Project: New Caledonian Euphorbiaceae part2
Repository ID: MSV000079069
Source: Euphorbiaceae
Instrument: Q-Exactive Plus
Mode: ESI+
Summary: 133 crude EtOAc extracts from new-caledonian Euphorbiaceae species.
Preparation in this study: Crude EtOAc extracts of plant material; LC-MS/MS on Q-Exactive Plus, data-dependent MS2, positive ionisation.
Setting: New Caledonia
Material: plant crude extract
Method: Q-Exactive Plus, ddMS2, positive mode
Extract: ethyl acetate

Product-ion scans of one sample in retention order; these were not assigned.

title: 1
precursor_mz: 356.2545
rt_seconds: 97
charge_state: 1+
mz: [69.0705, 85.0653, 95.0493, 96.0812, 112.0761, 113.0600, 113.1076, 114.0915, 115.0756, 115.0948, 131.1179, 166.1229, 190.1225, 207.1489, 208.1332, 225.1597, 226.1916, 227.1752, 228.1592, 244.2020, 338.2433]
intensity: [2, 12, 1, 8, 1, 10, 3, 100, 2, 3, 11, 2, 5, 2, 19, 1, 3, 13, 2, 5, 2]

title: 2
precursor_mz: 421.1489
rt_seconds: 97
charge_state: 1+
mz: [63.9292, 63.9329, 85.0290, 107.0496, 121.0649, 123.0447, 125.0600, 131.0490, 132.0573, 133.0646, 135.0441, 137.0596, 149.0598, 151.0386, 153.0545, 159.0439, 160.0517, 161.0596, 163.0760, 165.0549, 167.0703, 177.0545, 179.0705, 180.0780, 181.0494, 183.0655, 191.0698, 192.0780, 193.0833, 195.0652, 207.0654, 249.0760, 265.0853, 363.1622, 371.1122, 421.1450]
intensity: [20, 21, 11, 10, 5, 5, 21, 18, 20, 15, 8, 40, 11, 5, 93, 5, 16, 57, 9, 26, 39, 38, 12, 15, 10, 10, 21, 100, 9, 5, 5, 11, 5, 18, 10, 37]

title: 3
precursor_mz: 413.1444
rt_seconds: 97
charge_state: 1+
mz: [69.0341, 95.0494, 97.0287, 97.0652, 107.0858, 109.0651, 121.0648, 125.0234, 131.0854, 135.0441, 135.0806, 137.0598, 145.1008, 147.0806, 149.0598, 149.0961, 159.0805, 161.0598, 161.0959, 163.0753, 173.0961, 175.0759, 177.0549, 177.0912, 179.0703, 185.0958, 187.0748, 187.1118, 193.0856, 197.0962, 201.0911, 205.0857, 213.0908, 215.1066, 239.1064, 243.1014]
intensity: [29, 25, 23, 37, 24, 58, 27, 100, 27, 23, 31, 53, 23, 33, 53, 50, 34, 40, 26, 73, 39, 37, 41, 40, 30, 25, 26, 23, 25, 25, 35, 48, 25, 29, 24, 23]

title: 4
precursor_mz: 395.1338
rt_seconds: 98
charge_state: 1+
mz: [55.0185, 67.0548, 69.0342, 81.0705, 95.0495, 97.0650, 109.0651, 121.0650, 123.0442, 137.0596, 143.0859, 147.0444, 159.0804, 165.0549, 173.0601, 173.0957, 175.0390, 177.0551, 179.0703, 185.0962, 187.0751, 189.0543, 191.0703, 197.0961, 199.0753, 201.0900, 205.0495, 213.0909, 215.1064, 223.1113, 225.0915, 239.1078, 243.1017, 261.1125, 267.1002, 313.1063]
intensity: [38, 35, 41, 31, 100, 41, 63, 30, 32, 74, 32, 31, 40, 30, 32, 43, 36, 41, 58, 36, 34, 42, 31, 54, 41, 34, 36, 30, 47, 34, 41, 36, 32, 32, 44, 34]

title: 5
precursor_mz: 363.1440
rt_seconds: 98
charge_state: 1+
mz: [64.0975, 95.0497, 97.0651, 109.0651, 137.0600, 147.0804, 159.0806, 163.0755, 175.0753, 177.0913, 185.0962, 187.0755, 191.0698, 203.0701, 205.0852, 211.1121, 213.0914, 215.1061, 225.1268, 227.1430, 229.1222, 231.1012, 253.1219, 255.1361, 257.1168, 262.0833, 271.1324, 281.1169, 299.1272, 301.1067, 301.1426, 317.1381, 327.1226, 345.1329, 348.1204, 363.1433]
intensity: [22, 19, 22, 18, 17, 13, 16, 19, 16, 15, 18, 13, 14, 21, 20, 21, 29, 17, 18, 15, 17, 13, 30, 17, 14, 17, 23, 18, 51, 20, 21, 23, 43, 86, 12, 100]

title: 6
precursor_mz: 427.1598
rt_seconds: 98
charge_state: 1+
mz: [55.0185, 69.0341, 85.0290, 87.0444, 95.0496, 101.0236, 109.0650, 111.0444, 119.0857, 121.0647, 123.0442, 133.0648, 135.0442, 135.0803, 137.0596, 145.0647, 145.1010, 147.0803, 149.0957, 157.1011, 159.0802, 159.1167, 161.0599, 161.0960, 163.0757, 173.0959, 175.0758, 175.1114, 185.0957, 187.1114, 189.0909, 201.0909, 203.1061, 213.0908, 229.0853, 231.1009]
intensity: [39, 50, 43, 36, 60, 100, 46, 42, 40, 42, 59, 39, 49, 37, 66, 49, 47, 52, 35, 83, 57, 37, 42, 54, 42, 55, 41, 74, 96, 42, 44, 59, 66, 81, 42, 54]

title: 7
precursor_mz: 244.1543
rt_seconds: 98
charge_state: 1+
mz: [85.0653, 86.0685, 96.0811, 113.0600, 114.0641, 114.0916, 115.0757, 115.0950, 131.0853, 132.1020, 166.9952, 199.1116]
intensity: [75, 2, 1, 45, 2, 100, 1, 3, 1, 16, 1, 1]

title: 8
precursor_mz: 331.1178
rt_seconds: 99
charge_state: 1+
mz: [67.0547, 95.0495, 97.0651, 105.0702, 109.0649, 123.0444, 129.0699, 133.0649, 137.0597, 143.0853, 147.0438, 149.0601, 153.0544, 157.1015, 159.0804, 159.1167, 161.0594, 169.1010, 171.0800, 173.0962, 177.0545, 185.0962, 187.1113, 197.0963, 199.0753, 201.0914, 211.1114, 213.0907, 215.1071, 225.0905, 239.1062, 243.1005, 267.1013, 271.0959, 285.1109, 331.1175]
intensity: [43, 81, 52, 36, 79, 40, 36, 34, 63, 46, 58, 40, 33, 40, 41, 33, 37, 55, 40, 42, 100, 50, 48, 78, 35, 52, 40, 46, 67, 65, 51, 52, 37, 35, 55, 73]

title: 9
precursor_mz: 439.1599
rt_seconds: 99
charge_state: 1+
mz: [61.0290, 71.0133, 95.0495, 107.0494, 121.0648, 123.0442, 124.0476, 125.0597, 135.0439, 137.0591, 140.0465, 147.0440, 149.0594, 151.0389, 153.0543, 155.0702, 156.0735, 163.0385, 165.0551, 167.0702, 177.0543, 178.0628, 179.0704, 183.0651, 184.0686, 193.0491, 195.0653, 196.0719, 207.0644, 225.0755]
intensity: [2, 2, 20, 3, 1, 100, 4, 1, 2, 2, 13, 3, 4, 30, 3, 86, 4, 2, 5, 30, 5, 7, 5, 76, 3, 1, 5, 1, 1, 3]

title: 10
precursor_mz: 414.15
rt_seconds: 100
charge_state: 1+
mz: [95.0495, 97.0651, 105.0701, 109.0650, 121.0650, 123.0442, 125.0234, 125.0597, 133.0646, 135.0806, 137.0596, 147.0804, 149.0597, 149.0961, 157.1011, 159.0804, 161.0594, 161.0960, 163.0754, 165.0544, 169.1014, 173.0959, 175.0754, 177.0545, 185.0957, 187.0752, 187.1116, 193.0493, 197.0959, 201.0911, 205.0497, 213.0914, 215.1068, 225.0924, 227.1066, 243.1019]
intensity: [75, 66, 45, 100, 63, 42, 47, 49, 38, 45, 94, 60, 65, 49, 41, 55, 42, 37, 61, 49, 39, 48, 43, 66, 48, 52, 45, 44, 60, 38, 47, 45, 61, 39, 40, 50]

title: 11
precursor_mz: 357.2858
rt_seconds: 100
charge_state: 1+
mz: [64.0015, 64.0052, 69.0704, 79.0218, 96.0811, 113.1077, 114.0915, 115.0754, 115.0951, 131.1179, 137.0600, 151.0384, 177.0544, 185.0959, 197.1007, 203.0703, 206.1063, 209.1648, 210.1490, 226.1911, 227.1752, 228.1599, 228.1789, 244.2017, 245.2057, 251.1080, 281.1154, 322.2488, 339.2752, 340.2588, 341.2633, 357.2857]
intensity: [6, 7, 2, 1, 14, 5, 100, 1, 3, 32, 3, 1, 3, 1, 1, 1, 3, 23, 2, 7, 95, 2, 6, 52, 3, 2, 1, 11, 12, 30, 4, 45]

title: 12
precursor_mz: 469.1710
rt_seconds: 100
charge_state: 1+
mz: [55.0185, 61.0291, 64.0754, 64.0792, 71.0134, 95.0496, 107.0496, 123.0442, 124.0471, 137.0597, 140.0467, 147.0440, 149.0596, 151.0391, 151.0752, 153.0181, 153.0545, 155.0702, 156.0732, 163.0387, 165.0544, 167.0703, 177.0547, 179.0705, 180.0778, 181.0494, 182.0546, 183.0651, 184.0687, 193.0494, 195.0654, 207.0657, 208.0730, 209.0796, 225.0758, 226.0822]
intensity: [3, 1, 7, 4, 1, 23, 2, 100, 5, 10, 16, 3, 1, 3, 1, 2, 5, 94, 4, 3, 9, 25, 8, 5, 6, 27, 3, 69, 4, 4, 6, 5, 21, 3, 4, 3]

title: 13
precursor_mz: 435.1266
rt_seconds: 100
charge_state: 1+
mz: [59.9331, 147.0796, 153.0181, 157.0108, 301.1044, 302.1088, 304.0341, 369.0938, 403.1359, 417.1129]
intensity: [10, 11, 14, 37, 86, 11, 11, 20, 19, 100]

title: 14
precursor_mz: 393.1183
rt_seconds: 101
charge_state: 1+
mz: [67.0548, 95.0495, 109.0649, 123.0442, 137.0597, 145.1012, 147.0440, 148.0521, 149.0233, 151.0389, 157.1011, 159.0804, 161.0961, 163.0387, 169.1011, 171.0804, 173.0599, 173.0960, 175.0395, 185.0960, 187.0750, 187.1114, 189.0540, 189.0906, 191.0337, 197.0959, 199.0748, 201.0910, 213.0908, 215.1063, 216.1143, 231.1010, 235.0590, 241.0857, 259.0959, 263.0547]
intensity: [41, 100, 19, 28, 41, 20, 60, 26, 20, 25, 29, 22, 16, 25, 38, 27, 24, 41, 18, 77, 31, 28, 17, 21, 18, 33, 24, 28, 48, 28, 18, 21, 17, 20, 18, 17]

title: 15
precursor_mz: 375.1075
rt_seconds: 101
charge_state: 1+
mz: [64.0945, 67.0548, 69.0341, 91.0545, 95.0495, 119.0494, 123.0442, 137.0597, 143.0855, 145.1013, 147.0441, 148.0518, 157.1011, 159.0804, 161.0595, 163.0390, 171.0804, 173.0961, 185.0960, 187.0755, 187.1114, 189.0908, 193.0494, 197.0957, 199.0751, 201.0908, 203.1067, 213.0907, 214.0982, 215.1063, 216.1143, 217.0863, 231.1012, 241.0854, 259.0962, 283.0954]
intensity: [19, 63, 17, 17, 98, 15, 100, 36, 18, 15, 35, 17, 40, 23, 17, 17, 37, 34, 73, 26, 18, 28, 34, 18, 27, 34, 17, 48, 20, 23, 16, 19, 27, 23, 29, 16]

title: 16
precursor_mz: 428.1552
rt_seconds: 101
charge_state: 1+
mz: [67.0548, 69.0704, 95.0495, 97.0652, 109.0650, 123.0443, 125.0600, 127.0754, 135.0444, 137.0594, 145.1016, 147.0441, 147.0803, 149.0962, 157.1012, 159.0804, 169.1011, 171.0806, 173.0960, 175.0753, 185.0960, 187.0755, 187.1121, 189.0906, 193.0498, 197.0962, 201.0914, 203.1070, 213.0907, 215.1069, 225.0911, 231.1013, 241.0864, 259.0962, 283.0962, 375.1066]
intensity: [28, 23, 100, 42, 34, 96, 23, 22, 23, 69, 23, 31, 27, 28, 51, 32, 41, 31, 48, 25, 79, 37, 29, 39, 32, 32, 29, 25, 66, 35, 31, 44, 42, 24, 23, 64]

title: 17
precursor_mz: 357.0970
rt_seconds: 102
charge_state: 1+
mz: [64.0847, 113.0236, 155.0847, 157.1012, 159.0803, 169.1004, 171.0805, 173.0962, 183.0800, 185.0959, 186.1024, 189.0908, 195.0802, 196.0882, 197.0959, 199.0754, 209.0957, 213.0907, 214.0981, 217.0860, 223.0752, 225.0906, 227.0706, 227.1063, 237.0906, 239.1058, 241.0856, 242.0929, 253.0857, 255.1014, 265.0849, 269.0808, 283.0956, 293.0808, 311.0908, 357.0968]
intensity: [24, 16, 14, 16, 26, 14, 30, 23, 17, 100, 14, 24, 21, 29, 35, 49, 19, 55, 24, 17, 20, 34, 15, 18, 27, 17, 28, 16, 22, 39, 14, 16, 24, 21, 35, 18]

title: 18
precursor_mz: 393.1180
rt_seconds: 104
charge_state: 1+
mz: [95.0497, 109.0651, 125.0598, 137.0599, 139.0390, 147.0436, 149.0238, 149.0960, 151.0390, 151.0746, 155.0700, 159.0807, 161.0962, 163.0752, 171.0804, 173.0961, 175.0758, 177.0546, 179.0701, 185.0961, 189.0548, 190.0624, 201.0916, 207.0647, 207.1174, 213.0909, 223.1115, 225.1274, 229.0853, 241.1219, 251.1068, 253.1218, 269.1168, 279.1010, 297.1118, 343.1175]
intensity: [41, 38, 28, 100, 27, 26, 29, 47, 66, 25, 31, 30, 40, 33, 27, 26, 31, 37, 29, 44, 25, 29, 27, 25, 28, 34, 35, 43, 26, 31, 46, 46, 46, 30, 41, 93]

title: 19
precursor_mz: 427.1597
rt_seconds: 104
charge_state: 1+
mz: [95.0496, 97.0287, 101.0237, 109.0648, 111.0443, 121.0649, 123.0440, 133.0648, 135.0441, 135.0804, 137.0594, 145.0647, 147.0805, 149.0596, 149.0963, 151.0387, 153.0545, 161.0600, 163.0753, 165.0549, 173.0598, 175.0746, 177.0545, 179.0707, 185.0962, 189.0909, 191.0703, 197.0958, 201.0547, 219.0651, 229.0858, 239.1068, 243.1005, 253.0852, 253.1223, 343.1178]
intensity: [100, 41, 32, 45, 69, 57, 27, 36, 27, 45, 44, 54, 39, 48, 25, 40, 25, 50, 56, 28, 31, 27, 25, 27, 28, 24, 63, 28, 26, 52, 25, 25, 27, 25, 24, 43]

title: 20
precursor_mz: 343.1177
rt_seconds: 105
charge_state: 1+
mz: [69.0340, 85.0288, 95.0493, 109.0650, 137.0596, 159.0806, 169.1010, 175.0754, 185.0959, 187.0758, 195.0805, 199.0752, 203.0695, 207.0650, 209.0959, 213.0910, 223.1112, 231.1012, 237.0909, 239.1069, 241.0855, 241.1225, 251.1066, 253.1215, 255.1004, 265.0848, 269.1166, 279.1017, 281.1169, 283.0959, 287.1277, 297.1117, 301.1068, 315.1222, 325.1067, 343.1173]
intensity: [15, 20, 21, 18, 22, 22, 14, 14, 45, 15, 17, 19, 14, 14, 18, 65, 22, 53, 21, 14, 37, 14, 26, 18, 29, 17, 52, 22, 16, 28, 19, 74, 14, 47, 23, 100]

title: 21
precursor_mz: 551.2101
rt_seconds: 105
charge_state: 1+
mz: [81.0339, 109.0287, 189.0523, 205.0470, 206.0506, 218.0545, 249.0731, 250.0809, 251.0853, 263.0887, 264.0923, 293.0992, 294.1036, 305.0988, 307.1150, 308.1191, 323.1100, 476.1628, 551.2098]
intensity: [3, 17, 13, 100, 4, 3, 9, 30, 2, 17, 2, 54, 3, 3, 52, 4, 3, 2, 15]

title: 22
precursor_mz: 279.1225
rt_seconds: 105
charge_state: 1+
mz: [93.0703, 97.0287, 105.0700, 107.0859, 109.0650, 119.0857, 131.0856, 143.0854, 145.1012, 147.0804, 149.0234, 156.0933, 157.1009, 159.0804, 159.1167, 160.1197, 165.0912, 169.1010, 171.1167, 173.0959, 175.1116, 187.1116, 188.1149, 191.0705, 191.1065, 197.0960, 201.0909, 205.1219, 215.1066, 219.1016, 221.1172, 233.1168, 237.0755, 243.1015, 261.1122, 279.1228]
intensity: [7, 9, 15, 8, 7, 20, 11, 19, 37, 11, 18, 9, 13, 8, 100, 7, 12, 19, 26, 37, 22, 73, 6, 10, 10, 23, 8, 12, 49, 13, 6, 20, 43, 16, 22, 23]

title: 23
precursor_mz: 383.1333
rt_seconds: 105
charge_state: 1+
mz: [69.0341, 69.0704, 85.0290, 95.0495, 97.0650, 109.0650, 111.0442, 121.0648, 123.0441, 133.0648, 137.0596, 145.1005, 149.0598, 149.0956, 163.0754, 165.0541, 167.0701, 177.0546, 179.0691, 193.0493, 195.0650, 197.0961, 199.1112, 205.0493, 211.0599, 213.0747, 215.1064, 227.1059, 245.1163, 255.1012, 265.0848, 273.1119, 301.1065, 303.1206, 319.1175, 365.1223]
intensity: [10, 8, 12, 28, 30, 26, 32, 25, 23, 10, 40, 9, 44, 9, 8, 43, 55, 40, 8, 68, 30, 8, 8, 28, 100, 19, 9, 9, 9, 11, 7, 12, 12, 9, 13, 29]

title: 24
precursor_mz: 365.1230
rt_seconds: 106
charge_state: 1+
mz: [69.0340, 83.0131, 93.0700, 95.0493, 109.0649, 121.0647, 123.0441, 133.0650, 137.0593, 149.0596, 159.0803, 161.0597, 165.0545, 173.0958, 175.0753, 177.0543, 179.0699, 187.0749, 189.0907, 193.0496, 195.0650, 197.0962, 199.1099, 205.0493, 207.0654, 209.0958, 211.0597, 215.1066, 223.0592, 227.1057, 231.1012, 255.1021, 259.0959, 283.0975, 347.1100, 365.1244]
intensity: [12, 20, 6, 32, 15, 6, 11, 11, 31, 16, 14, 11, 59, 6, 9, 19, 11, 11, 6, 95, 16, 12, 8, 16, 6, 6, 100, 16, 14, 12, 6, 18, 6, 6, 6, 20]

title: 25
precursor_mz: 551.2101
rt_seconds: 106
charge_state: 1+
mz: [109.0284, 189.0519, 190.0558, 205.0469, 206.0503, 218.0549, 232.0700, 235.0565, 249.0730, 250.0807, 251.0840, 263.0887, 264.0928, 293.0990, 294.1026, 305.0985, 307.1149, 308.1183, 323.1103, 476.1639, 551.2100]
intensity: [3, 16, 2, 100, 17, 4, 2, 1, 9, 34, 8, 17, 4, 54, 16, 3, 49, 17, 3, 2, 11]

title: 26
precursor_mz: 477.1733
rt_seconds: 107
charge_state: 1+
mz: [205.0470, 206.0517, 250.0558, 250.0809, 251.0855, 300.0620, 315.0859, 316.0896, 459.2934, 477.1732]
intensity: [45, 4, 1, 26, 3, 7, 100, 13, 4, 4]

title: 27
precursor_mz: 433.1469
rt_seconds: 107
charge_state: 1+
mz: [52.0579, 56.0336, 135.8744, 144.0325, 182.1522, 334.8487, 433.1464]
intensity: [3, 3, 4, 3, 4, 4, 100]

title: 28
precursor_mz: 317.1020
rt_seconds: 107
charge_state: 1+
mz: [67.0549, 68.9976, 95.0494, 111.0444, 117.0699, 121.0650, 123.0440, 131.0855, 137.0598, 143.0854, 149.0599, 153.0182, 155.0853, 157.1010, 159.0806, 159.1171, 161.0599, 163.0387, 169.1011, 171.0800, 173.0962, 175.0753, 183.0803, 185.0960, 197.0962, 199.1124, 201.0911, 211.0759, 213.0909, 225.0907, 229.0854, 239.0700, 253.0861, 257.0806, 302.0424, 317.1023]
intensity: [16, 37, 56, 20, 16, 17, 32, 25, 22, 33, 19, 21, 18, 39, 16, 16, 26, 23, 23, 31, 15, 15, 16, 65, 24, 19, 24, 19, 18, 31, 30, 20, 18, 33, 16, 100]

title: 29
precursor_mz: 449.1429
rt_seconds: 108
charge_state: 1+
mz: [60.9659, 64.0171, 64.0208, 153.0181, 154.0214, 205.0475, 205.0864, 206.0508, 250.0806, 251.0852, 359.1457, 375.1038, 403.1361, 449.1415]
intensity: [1, 12, 2, 53, 1, 4, 1, 4, 4, 5, 2, 1, 5, 100]

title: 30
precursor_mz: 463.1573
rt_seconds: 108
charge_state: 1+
mz: [64.0776, 64.0813, 71.0051, 98.0335, 113.0422, 137.0599, 153.0182, 191.0318, 217.0824, 225.0749, 251.0524, 266.0757, 267.0797, 387.1420, 419.1670, 420.1740, 431.1321, 432.1326, 463.1570]
intensity: [10, 4, 1, 1, 1, 2, 7, 5, 1, 1, 5, 32, 2, 7, 14, 3, 2, 1, 100]

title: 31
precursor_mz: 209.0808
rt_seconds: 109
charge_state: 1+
mz: [55.0185, 65.0392, 75.0445, 85.0290, 91.0546, 93.0339, 93.0703, 95.0496, 97.0652, 103.0545, 106.0416, 107.0503, 121.0649, 122.0671, 125.0598, 131.0494, 134.0365, 137.0594, 139.0755, 145.0281, 148.0518, 149.0596, 150.0632, 151.0753, 153.0546, 153.0908, 163.0755, 166.0627, 177.0545, 178.0594, 181.0859, 185.9280, 191.0706, 194.0574, 203.9384, 209.0806]
intensity: [7, 5, 11, 7, 17, 29, 15, 10, 9, 11, 59, 5, 75, 4, 22, 4, 9, 5, 6, 4, 8, 100, 7, 5, 6, 15, 6, 5, 40, 6, 15, 5, 4, 25, 12, 44]

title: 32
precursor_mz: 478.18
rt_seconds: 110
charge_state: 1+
mz: [64.0516, 64.0554, 89.0603, 176.0439, 189.0521, 190.0554, 203.0675, 205.0473, 219.0632, 235.0577, 236.0624, 249.0739, 250.0810, 251.0847, 252.0864, 263.0888, 459.2933, 478.1754]
intensity: [3, 2, 3, 1, 63, 9, 3, 2, 1, 7, 2, 1, 100, 23, 2, 2, 2, 5]

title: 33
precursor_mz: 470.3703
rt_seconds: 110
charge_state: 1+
mz: [61.0290, 96.0810, 113.1076, 114.0916, 115.0946, 123.0440, 124.0477, 131.1180, 137.0596, 138.0632, 147.0437, 151.0753, 163.0386, 165.0547, 167.0702, 168.0732, 177.0546, 209.1648, 210.1486, 226.1914, 227.1752, 228.1591, 228.1788, 244.2018, 322.2484, 323.2537, 339.2751, 340.2588, 341.2613, 357.2857, 358.2886, 435.3311, 452.3591, 453.3438, 454.3452, 470.3704]
intensity: [2, 19, 7, 100, 2, 8, 2, 17, 21, 2, 5, 2, 3, 5, 47, 3, 8, 41, 3, 22, 87, 15, 6, 41, 32, 2, 10, 37, 3, 44, 7, 6, 18, 23, 6, 42]

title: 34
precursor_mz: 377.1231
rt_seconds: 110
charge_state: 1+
mz: [67.0549, 69.0341, 81.0704, 83.0133, 95.0495, 97.0288, 97.0653, 109.0651, 121.0650, 137.0597, 143.0854, 145.0646, 145.1011, 147.0803, 149.0598, 155.0854, 157.1011, 159.0804, 161.0597, 171.0803, 177.0546, 183.0803, 185.0961, 189.0546, 197.0963, 199.0752, 201.0908, 205.0490, 211.1118, 221.0961, 225.0906, 229.0855, 239.1064, 249.0910, 267.1011, 359.1122]
intensity: [26, 41, 30, 62, 56, 51, 37, 41, 38, 41, 31, 31, 30, 30, 35, 27, 32, 33, 38, 29, 39, 36, 28, 86, 29, 29, 39, 30, 34, 30, 39, 26, 44, 27, 45, 100]

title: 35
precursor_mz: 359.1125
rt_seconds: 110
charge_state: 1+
mz: [69.0341, 81.0704, 83.0132, 95.0495, 97.0287, 97.0651, 109.0650, 111.0079, 121.0649, 137.0596, 143.0856, 145.0647, 149.0596, 155.0854, 159.0803, 161.0596, 165.0547, 171.0804, 173.0959, 175.0752, 177.0546, 189.0545, 197.0961, 199.0754, 201.0543, 201.0909, 205.0493, 211.1114, 225.0907, 227.0702, 229.0856, 239.1064, 249.0909, 267.1011, 295.0962, 359.1122]
intensity: [18, 13, 28, 20, 25, 22, 15, 12, 18, 15, 12, 13, 16, 12, 13, 21, 13, 13, 11, 12, 21, 50, 13, 13, 13, 15, 15, 16, 13, 12, 12, 22, 14, 21, 15, 100]

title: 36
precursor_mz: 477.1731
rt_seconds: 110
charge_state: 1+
mz: [89.0600, 189.0521, 190.0559, 203.0675, 205.0461, 219.0627, 235.0578, 249.0724, 250.0809, 251.0854, 263.0889, 429.1524, 477.1725]
intensity: [4, 56, 3, 1, 5, 1, 4, 1, 100, 9, 3, 1, 12]

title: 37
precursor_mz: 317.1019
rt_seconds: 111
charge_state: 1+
mz: [93.0702, 95.0497, 97.0654, 105.0703, 109.0652, 119.0492, 121.0650, 131.0857, 133.1014, 137.0598, 143.0854, 147.0440, 147.0800, 149.0597, 157.1013, 159.0804, 161.0960, 165.0548, 169.1012, 173.0961, 175.0389, 181.1012, 183.0806, 185.0960, 187.1118, 193.0497, 197.0959, 199.1118, 201.0911, 209.0960, 215.1062, 225.0907, 229.0857, 243.1013, 253.0859, 271.0970]
intensity: [17, 28, 19, 62, 19, 21, 28, 22, 35, 29, 28, 100, 18, 21, 22, 29, 38, 54, 36, 19, 52, 23, 16, 23, 16, 32, 38, 19, 22, 19, 18, 32, 20, 24, 17, 19]

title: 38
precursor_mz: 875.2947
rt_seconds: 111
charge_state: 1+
mz: [63.9986, 171.0265, 301.1048, 355.1144, 387.1423, 401.1209, 431.1311, 432.1332, 449.1417, 450.1447]
intensity: [4, 2, 2, 3, 2, 7, 14, 2, 100, 13]

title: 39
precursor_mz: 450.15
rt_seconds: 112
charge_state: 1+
mz: [107.0499, 137.0598, 142.9638, 147.0419, 153.0176, 167.0698, 171.0265, 171.0939, 208.1336, 230.0567, 301.1049, 302.1106, 355.1152, 356.1197, 357.1307, 358.1351, 381.0961, 387.1414, 401.1205, 402.1235, 403.1347, 404.1419, 431.1311, 432.1347, 433.1381, 450.1454]
intensity: [2, 2, 2, 2, 3, 3, 27, 2, 3, 2, 12, 2, 35, 13, 8, 2, 2, 10, 45, 25, 12, 3, 81, 41, 8, 100]

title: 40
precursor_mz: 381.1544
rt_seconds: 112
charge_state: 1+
mz: [55.0185, 69.0340, 69.0705, 75.0446, 79.0548, 85.0290, 95.0497, 97.0651, 109.0651, 121.0649, 125.0599, 137.0596, 143.0859, 145.1010, 147.0440, 147.0804, 149.0596, 157.1015, 161.0595, 163.0753, 165.0550, 169.1012, 173.0962, 175.0748, 177.0544, 185.0959, 187.1112, 197.0961, 201.0909, 213.0905, 215.1059, 225.0912, 231.1010, 239.1059, 243.1018, 257.1170]
intensity: [18, 11, 14, 100, 11, 13, 20, 37, 32, 17, 29, 38, 12, 11, 12, 25, 15, 13, 12, 12, 29, 14, 15, 15, 18, 21, 22, 21, 17, 12, 25, 12, 15, 11, 18, 11]
